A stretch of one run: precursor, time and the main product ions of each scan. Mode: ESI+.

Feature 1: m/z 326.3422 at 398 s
strong (>30%): 326.3418
medium (5-30%): 177.1266 95.0162 77.0059 161.0959 178.1302 117.0372
weak (<5%): 284.3281 74.0598 163.0737 121.0314 193.0679 191.0755 309.2608 161.0603 317.2510 324.3299 168.9839 162.0992 131.0474 314.1576 150.9722

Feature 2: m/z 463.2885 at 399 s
strong (>30%): 177.1269 407.1737 313.1567 207.0538
medium (5-30%): 204.0890 189.0432 313.6582 408.1750 161.0949 178.1292 225.0637 161.0589 213.0942 299.0581 217.1241 163.0749 225.0449 163.0291 181.0371
weak (<5%): 322.1610 314.1605 249.0666

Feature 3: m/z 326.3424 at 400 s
strong (>30%): 326.3415
medium (5-30%): 177.1267 77.0060 95.0158 117.0379 284.3325
weak (<5%): 121.0313 163.0767 161.0964 74.0599 131.0505 193.0738 191.0775 317.2494 147.0540 81.0701 115.0563 103.0219 188.1208 178.1319 299.2401 213.0107

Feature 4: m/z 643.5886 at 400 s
strong (>30%): 313.1555 171.0136 177.1272 391.3055 407.1730
medium (5-30%): 643.5854 153.0032 322.1603 137.0082 121.0133 217.1232 263.1631 155.0190 392.3061 314.1594 207.1004 322.6645 204.0909 608.3273 312.1468 408.1785 641.3276

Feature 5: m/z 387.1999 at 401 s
strong (>30%): 327.1775 387.1979
medium (5-30%): 357.1871 328.1822 185.1534 358.1906 215.0521 83.0849
weak (<5%): 129.0532 155.1430 221.1506 69.0695 125.1334 212.1440 324.3258 123.1165 368.2881 221.0331 101.0598 186.1553 185.0416

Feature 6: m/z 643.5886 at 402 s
strong (>30%): 313.1555 171.0129 391.3049 137.0092 177.1270 643.5862 153.0034 407.1737 155.0196 322.1605
medium (5-30%): 217.1220 121.0132 392.3094 204.0904 263.1631 432.2122 641.3283 624.3203 207.1014 393.3006 172.0134 581.3074

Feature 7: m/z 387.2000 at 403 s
strong (>30%): 327.1762 387.1985
medium (5-30%): 357.1866 328.1793 129.0533 221.1476 368.2855 111.0434 185.1519 83.0864 101.0607 359.2786 125.1342 215.0561 203.0214 297.1681 171.0159 221.0292
weak (<5%): 233.1399 358.1911 203.1375 242.1475

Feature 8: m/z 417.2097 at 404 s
strong (>30%): 327.1772 417.2079 387.1974
medium (5-30%): 357.1889 328.1780 185.1530 215.0508 388.2017 155.1428 358.1930
weak (<5%): 125.1318 83.0864 245.0614 175.0005 405.2684 69.0688 185.0426 415.2537 387.2620 329.1853

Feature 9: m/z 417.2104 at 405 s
strong (>30%): 327.1780 417.2092 387.1992
medium (5-30%): 357.1875 328.1796 185.1553 388.1994 215.0530 358.1945 155.1450
weak (<5%): 175.0007 83.0857 389.1998 167.0548 122.9842 369.2430 297.1648 397.2509 387.2612 405.2703 153.0038 245.0620

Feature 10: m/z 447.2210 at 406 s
strong (>30%): 327.1774 447.2194 417.2082 387.1995
medium (5-30%): 357.1877 328.1794 185.1512 418.2135 245.0621 215.0515 388.2006 171.0132
weak (<5%): 155.1430 445.3242 125.1321 103.0382 177.1302 185.0398 387.2555 184.9861 358.1940 207.0538

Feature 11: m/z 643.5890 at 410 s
strong (>30%): 171.0134 391.3052 137.0081 153.0034 643.5841 121.0136 641.3259 608.3326 155.0186
medium (5-30%): 392.3068 432.2131 624.3264 609.3337 393.3013 640.5608 373.1965 172.0149 623.3192 329.1711 581.3060 197.0774 154.0040

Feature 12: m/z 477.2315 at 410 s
strong (>30%): 477.2273 327.1777 447.2181 417.2096 475.3242 177.1268
medium (5-30%): 387.1969 407.1751 171.0125 207.0555 313.1553 448.2190 189.0433 161.0595 245.0634 217.1234 137.0079 357.1886 215.0536 411.2872 185.1522 388.1991

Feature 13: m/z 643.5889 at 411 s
strong (>30%): 171.0138 391.3055 137.0084 153.0031 643.5861 608.3289 121.0135
medium (5-30%): 641.3254 155.0187 392.3064 393.3011 432.2112 373.1967 172.0150 624.3232 329.1698 609.3289 407.3011 581.3090 373.2951 640.5591 623.3146

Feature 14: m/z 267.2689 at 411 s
strong (>30%): 221.1484 212.1431 203.1387
medium (5-30%): 194.1334 116.9677 95.0853 152.9889 134.9776 185.1291 100.9714 203.0229 170.9977 167.0039 81.0710 109.1016 185.0111 83.0850 97.1016 221.0324 207.1329 222.1484 69.0702

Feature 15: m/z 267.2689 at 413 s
strong (>30%): 221.1482 212.1447
medium (5-30%): 203.1389 95.0850 203.0235 116.9680 194.1327 134.9774 100.9727 185.1272 207.1331 97.1009 198.1292 83.0855 152.9882 185.0128 170.9986 176.1239 109.1014 233.0855 221.0323 189.1248

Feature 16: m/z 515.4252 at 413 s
strong (>30%): 368.2850 359.2791 368.7870 359.7804 242.1461
medium (5-30%): 221.1480 212.1437 360.2814 369.2845 350.2765 233.1388 350.7761 405.2727 171.0123 251.1524 341.2667 137.0078 377.2868 369.7892 243.1440 153.0010 234.1412

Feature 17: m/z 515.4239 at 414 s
strong (>30%): 368.2849 359.2818 368.7871 350.2761 359.7819 242.1461 221.1486
medium (5-30%): 233.1410 369.2870 212.1439 360.2805 171.0123 203.1374 350.7793 341.2698 251.1508 224.1334 153.0031 241.1362 333.1599 239.1121 341.7709

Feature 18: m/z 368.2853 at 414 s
strong (>30%): 101.0595 129.0539 111.0438
medium (5-30%): 221.1490 368.2817 147.0635 242.1433 203.0212 83.0487 359.2450 212.1430 188.1225 341.2362 317.1996 221.0318 310.3471 359.2799 185.0112 203.1371 197.1307 168.9825 357.2292

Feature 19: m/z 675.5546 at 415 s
strong (>30%): 393.2968 305.2447
medium (5-30%): 394.3001 368.2850 306.2471 359.2786
weak (<5%): 395.3008 507.4314 507.9344 508.4364

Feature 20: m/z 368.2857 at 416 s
strong (>30%): 101.0593 129.0540 111.0439
medium (5-30%): 221.1488 147.0664 212.1456 368.2827 242.1439 83.0488 317.2020 203.0256 233.1384 299.1896 324.3247 179.1192 359.2778 150.9718 197.1276 173.1344 203.1372 221.0311 224.1345

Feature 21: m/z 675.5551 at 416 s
strong (>30%): 393.2970
medium (5-30%): 305.2443 394.3000 368.2852
weak (<5%): 306.2492 395.3011 359.2788 507.9331 507.4317

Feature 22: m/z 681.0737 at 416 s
strong (>30%): 368.2854 359.2808 368.7868 359.7823
medium (5-30%): 353.2837 393.2951 369.2856 350.2770 221.1491 394.3002 360.2798 350.7737 360.7829 354.2843 367.2633 369.7876 391.3056 395.3030
weak (<5%): 242.1461 650.3420 341.2704 351.2781

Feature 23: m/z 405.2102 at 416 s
strong (>30%): 405.2086 171.0135 375.1980 345.1891
medium (5-30%): 153.0022 137.0073 225.1460 315.1790 403.3212 156.9981 111.1166 317.2085 285.1646 155.0170 403.2440 339.2228 359.2435 154.0009 71.0854 377.2473 181.0426 402.4041

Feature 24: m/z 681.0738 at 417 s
strong (>30%): 368.2853 359.2807 368.7866 359.7822
medium (5-30%): 353.2840 369.2874 350.2751 393.2988 360.2793 221.1492 350.7759 394.3021 369.7852 515.9250 171.0154 395.3016 367.2621 351.2763 354.2838
weak (<5%): 360.7811 212.1444 391.3055

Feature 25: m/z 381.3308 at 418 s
strong (>30%): 381.3289
medium (5-30%): 129.0469 145.0415 363.3188 111.0362 365.2968 331.2142 131.0271
weak (<5%): 113.0156 364.3223 347.2864 313.2033 221.1510 127.0319 359.2751 359.2408 295.1970 366.3016 343.2109 351.7937 112.0381 81.0698

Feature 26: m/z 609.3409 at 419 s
strong (>30%): 609.3383
weak (<5%): 607.3248 307.2567 306.2494 305.2439

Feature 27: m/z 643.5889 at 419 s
strong (>30%): 171.0137 391.3049 137.0081 643.5854 153.0033 121.0132 155.0186
medium (5-30%): 392.3065 640.5559 393.3021 172.0140 407.3004 173.0104 641.3230 641.5569 373.2966 154.0045 138.0087
weak (<5%): 368.2857 389.2896 122.0138 625.5755

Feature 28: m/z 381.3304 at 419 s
strong (>30%): 381.3297
medium (5-30%): 129.0478 145.0425 363.3186 365.3006 131.0260 111.0366
weak (<5%): 331.2186 127.0309 113.0160 130.0502 359.2485 347.2868 364.3224 345.2748 221.1506 379.2397 146.0452 341.2319 83.0852 313.2014 112.0402

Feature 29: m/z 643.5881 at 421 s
strong (>30%): 171.0132 391.3040 153.0029 137.0078 643.5844 155.0180 121.0133
medium (5-30%): 392.3076 172.0136 641.3264 173.0110 393.3011 407.2989 640.5546 373.2953 154.0028 138.0089 641.5592 156.0189
weak (<5%): 625.5703 122.0125 368.2885

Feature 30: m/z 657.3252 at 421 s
strong (>30%): 657.3188 335.2589 393.2941 368.2857 326.2539 446.2263 336.2676 655.3007 359.2827 335.7606 345.2724 316.1647 368.7876 329.1708 344.2663 218.1261 373.1996 622.3055 323.2553 327.2613 359.1817
medium (5-30%): 171.0163

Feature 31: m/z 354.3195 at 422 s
strong (>30%): 117.0725 99.0621 75.0261 77.0048 113.0774 131.0887 61.0113 97.0467
medium (5-30%): 95.0154 147.0828 101.0410 85.0469 313.2923 327.1786 121.0671 115.0562 97.1013 135.0832 295.2783 93.0377 111.0627 314.2918

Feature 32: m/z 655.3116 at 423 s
strong (>30%): 323.2540 655.3077 335.2606 622.3074 331.1491 359.1824 638.3049 344.2664 623.2996 326.2535 336.2651 637.2938 345.2695 373.1979 595.2880 218.1250 368.7848 335.7622 329.1700 639.3083 368.2819 359.2794

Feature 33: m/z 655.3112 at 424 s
strong (>30%): 323.2552 655.3087 368.2869 359.1823 335.2612 622.3085 638.3063 344.2661 336.2684 329.1725 218.1260 595.2875 331.1510 258.1223 637.2944 335.7641 272.1384 623.3183 345.2736 594.3168 327.2617 344.7657

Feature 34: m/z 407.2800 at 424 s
strong (>30%): 407.2780 359.2451 153.0040 171.0145 341.2366
medium (5-30%): 137.0060 367.2153 339.2212 323.2273 156.9973 221.0349 387.2543 173.0079 405.3335 154.9788 203.0217 155.0206 317.1981 405.2154 157.0184 333.1582 281.1787

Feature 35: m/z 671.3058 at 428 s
strong (>30%): 393.2966
medium (5-30%): 305.2446 569.2715 629.2919 394.2985 627.3116 585.3010 171.0132 507.4331 571.2524 584.2922 329.1717 671.3011 373.1954 432.2100 507.9337 508.4386 570.2726 153.0034
weak (<5%): 608.3293 197.0773 628.3126

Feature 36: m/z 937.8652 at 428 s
strong (>30%): 937.8580
medium (5-30%): 229.0004 213.0068 435.2741 197.0101 194.9952 214.9862 179.0009 449.2929 247.0127
weak (<5%): 210.9889 436.2756 232.9942 231.0097 198.9898 437.2766 214.0100 196.9747 450.2918 297.2426 180.9819 451.2792

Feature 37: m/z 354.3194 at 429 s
strong (>30%): 117.0732 99.0623 131.0877 77.0056 113.0776 75.0258 95.0164 97.0461 61.0107 101.0416
medium (5-30%): 93.0358 149.0977 313.2889 327.1756 111.0625 331.3005 147.0833 295.2810 221.1472 85.0461 115.0585 118.0747

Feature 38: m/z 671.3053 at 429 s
strong (>30%): 393.2969
medium (5-30%): 305.2429 569.2714 629.2905 171.0126 394.2992 507.9363 627.3109 507.4339 630.2974 584.2915 373.1980 508.4372 432.2088 571.2473
weak (<5%): 585.3004 608.3267 570.2745 197.0787 339.1899 351.2923 368.2747

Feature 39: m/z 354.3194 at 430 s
strong (>30%): 117.0717 99.0625 75.0261 77.0049 113.0776 61.0110 97.0460 131.0877 101.0409 95.0155
medium (5-30%): 85.0461 295.2814 147.0831 313.2890 93.0371 127.0938 336.2883 327.1746 135.0836 129.0727 331.3022 97.0996

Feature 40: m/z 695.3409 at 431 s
strong (>30%): 393.2967 662.3401
medium (5-30%): 663.3444 394.3000 367.2627 695.3372 678.3358 427.2074 635.3185 677.3266 197.0781 620.2918 383.1830 679.3342 664.3455 268.1406 326.1477 647.3184 395.3012 339.1562
weak (<5%): 636.3196 368.2712

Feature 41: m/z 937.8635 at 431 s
strong (>30%): 937.8607
medium (5-30%): 229.0006 213.0056 197.0113 435.2762 247.0128 194.9947 449.2946 179.0002
weak (<5%): 214.9865 198.9893 210.9895 436.2832 450.2943 180.9810 232.9960 231.0148 417.2673 198.0121 180.0020 214.0098 230.0008

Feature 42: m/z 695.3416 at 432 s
strong (>30%): 393.2966 662.3412 663.3417
medium (5-30%): 394.2999 695.3367 367.2630 678.3337 197.0777 635.3175 427.2066 677.3285 620.2906 326.1475 383.1808 339.1552 664.3500 395.2991 486.2229 268.1440 679.3379
weak (<5%): 368.2654 647.3159

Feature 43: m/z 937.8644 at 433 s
strong (>30%): 937.8594
medium (5-30%): 229.0011 213.0056 197.0123 435.2739 449.2940 194.9953 247.0109
weak (<5%): 179.0006 198.9897 214.9843 210.9904 436.2765 164.9844 450.2926 198.0125 180.9780 231.0144 180.0009 214.0073 196.9768 451.2798

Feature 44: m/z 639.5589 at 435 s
strong (>30%): 171.0134 639.5530 391.3035 153.0023 137.0078 155.0183
medium (5-30%): 121.0130 407.2985 307.2572 373.2920 305.2471 392.3096 389.2879
weak (<5%): 172.0136 217.1222 368.2829 335.2587 637.3363 189.0240 306.2494 118.9999 139.0220

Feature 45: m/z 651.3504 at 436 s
strong (>30%): 651.3477
weak (<5%): 367.2621 323.2546 581.2739 368.2789 393.2966 649.4448 319.2253 368.7866 369.2517 359.2770 305.2404 137.0574 235.2013 321.2368 279.1216 394.3020 221.1487 324.2569 405.2682 359.2502 283.1506

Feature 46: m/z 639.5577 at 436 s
strong (>30%): 171.0130 391.3047 639.5536 153.0026 137.0085
medium (5-30%): 155.0181 121.0129 407.3000 373.2951 389.2904 307.2573 368.2859 392.3031 172.0139 408.2986
weak (<5%): 154.0037 173.0096 393.2985 305.2462 306.2450 189.0226 118.9987

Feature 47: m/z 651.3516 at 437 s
strong (>30%): 651.3476
weak (<5%): 367.2617 323.2540 305.2442 368.2774 393.2955 319.2244 359.2800 235.2018 581.2698 607.3237 369.2553

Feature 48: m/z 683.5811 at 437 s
strong (>30%): 368.2849 359.2805 353.2831 368.7864
medium (5-30%): 359.7824 369.2848 350.2746 391.3026 643.5865 354.2853 360.2843 171.0124 242.1439 221.1493 369.7868 350.7771 367.2607 351.2760 644.5888 515.9195 515.4214
weak (<5%): 137.0079

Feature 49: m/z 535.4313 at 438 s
strong (>30%): 368.2849 359.2804 368.7865
medium (5-30%): 359.7835 242.1453 333.1577 350.2734 369.2861 203.0219 221.0325 221.1477 360.2811 185.0104 212.1430 350.7757 315.1456 203.1375 369.7849 233.1397 243.1418 341.2710 351.2758

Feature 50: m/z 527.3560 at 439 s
strong (>30%): 527.3522 525.3380
medium (5-30%): 525.2881 525.4225 507.4127 77.0064 524.5751 177.1283 387.2626 313.2947 331.3022 405.2736
weak (<5%): 508.4226 97.1008 121.0670 271.1318 203.0244 364.2592 509.3417 525.5012 509.4029 406.2730

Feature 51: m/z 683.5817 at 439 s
strong (>30%): 368.2844 359.2794 353.2834 368.7874 359.7805
medium (5-30%): 369.2860 391.3038 354.2869 171.0137 350.2751 643.5834 360.2821 221.1477 350.7759 153.0027 242.1440 155.0182 369.7870 644.5872 137.0086 351.2725 392.3037

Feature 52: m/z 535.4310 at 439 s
strong (>30%): 368.2841 359.2794 368.7865 359.7802
medium (5-30%): 242.1445 221.1494 369.2865 221.0315 333.1573 350.2741 203.0217 233.1398 360.2787 212.1429 369.7892 185.0123 341.2695 251.1481 350.7736 315.1464 224.1348 297.1368

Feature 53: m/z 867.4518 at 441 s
strong (>30%): 867.4464
medium (5-30%): 393.2960
weak (<5%): 394.2991 849.7958 395.2962 391.3034 865.4346 850.7941 643.5841 197.0775 527.3631 644.5878 171.0121 865.8121 624.3231 388.2673 838.4115 370.2135

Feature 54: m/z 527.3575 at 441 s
strong (>30%): 527.3519 525.3380
medium (5-30%): 525.2877 507.4223 525.4192 524.5720 387.2598
weak (<5%): 131.0900 525.5817 525.4966 313.2878 509.3403 177.1279 333.1548 405.2674 203.0236 255.2086 364.2549 510.3788 185.0149 463.2569 508.4136

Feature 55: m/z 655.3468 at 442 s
strong (>30%): 622.3449 652.3512 655.3419 638.3394 623.3443 431.2015 343.1889 387.2131
medium (5-30%): 595.3220 637.3321 607.3228 446.2244 653.3557 197.0775 639.3414 359.1813 335.2611 331.1495 580.2964 286.1530 299.1601 596.3265

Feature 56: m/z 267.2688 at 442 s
strong (>30%): 221.1480 212.1444 95.0853 203.1389
medium (5-30%): 194.1324 109.1009 185.0110 81.0701 116.9666 221.0316 152.9891 185.1277 83.0848 203.0223 134.9787 207.1313 222.1495 100.9730 123.1161 97.1012 247.1028 67.0542

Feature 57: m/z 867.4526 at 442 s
strong (>30%): 867.4471
medium (5-30%): 393.2943
weak (<5%): 865.4341 643.5861 395.2926 849.7894 394.2970 391.3059 850.7979 171.0143 396.3020 864.8010 624.3218 173.1338 197.0772 640.3182 644.5881 371.2204 405.1444 461.2187 123.0399 499.3276

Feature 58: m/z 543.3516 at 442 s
strong (>30%): 541.3315 541.4226 523.4129 455.2981 287.1129
medium (5-30%): 524.4099 333.1624 305.2443 171.0154 188.0274 202.0440 244.0898 285.1290 540.3234 343.1696 77.0059 271.1157 399.2331 413.2502 427.2705 525.4047 541.4995

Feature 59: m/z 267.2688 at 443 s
strong (>30%): 221.1483 95.0853 212.1436 203.1386
medium (5-30%): 100.9716 81.0697 83.0856 109.1015 116.9670 152.9880 203.0213 194.1336 134.9777 185.0118 97.1009 185.1281 176.1238 69.0693 123.1167 170.9985 221.0321 67.0546

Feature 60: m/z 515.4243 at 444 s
strong (>30%): 368.2853 359.2797 368.7852 242.1448 359.7808 221.1490
medium (5-30%): 171.0130 233.1407 369.2849 212.1439 350.2740 251.1491 360.2824 513.3660 341.2679 239.1126 155.0186 153.0041 350.7761 203.1378 387.2607 137.0073

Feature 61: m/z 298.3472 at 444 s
strong (>30%): 298.3462
medium (5-30%): 74.0607 256.2980
weak (<5%): 95.0865 203.0222 85.0309 105.0673 81.0700 149.1332 221.0363 97.1022 123.1137 71.0849 253.1264 147.1169 135.1155 99.0817 109.0993 211.2061 239.1980 113.0596 157.1027

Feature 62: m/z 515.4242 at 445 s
strong (>30%): 368.2849 359.2801 368.7859 242.1447 359.7817 221.1489
medium (5-30%): 369.2861 171.0131 350.2749 233.1399 360.2863 251.1510 239.1113 333.1567 350.7747 212.1412 153.0016 405.2684 224.1334 512.3644 513.3707 369.7880

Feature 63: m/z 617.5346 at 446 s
strong (>30%): 617.5287 540.0032 599.5208
medium (5-30%): 373.3115 259.2393 477.9867 269.2256 600.5208 374.3134 558.0129 393.9704 177.1635 249.1552 229.1946 455.9817 475.9952 163.1482 189.1630 135.1156
weak (<5%): 415.9716 217.1246 149.1320

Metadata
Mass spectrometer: maXis
This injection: run type: blank
MassIVE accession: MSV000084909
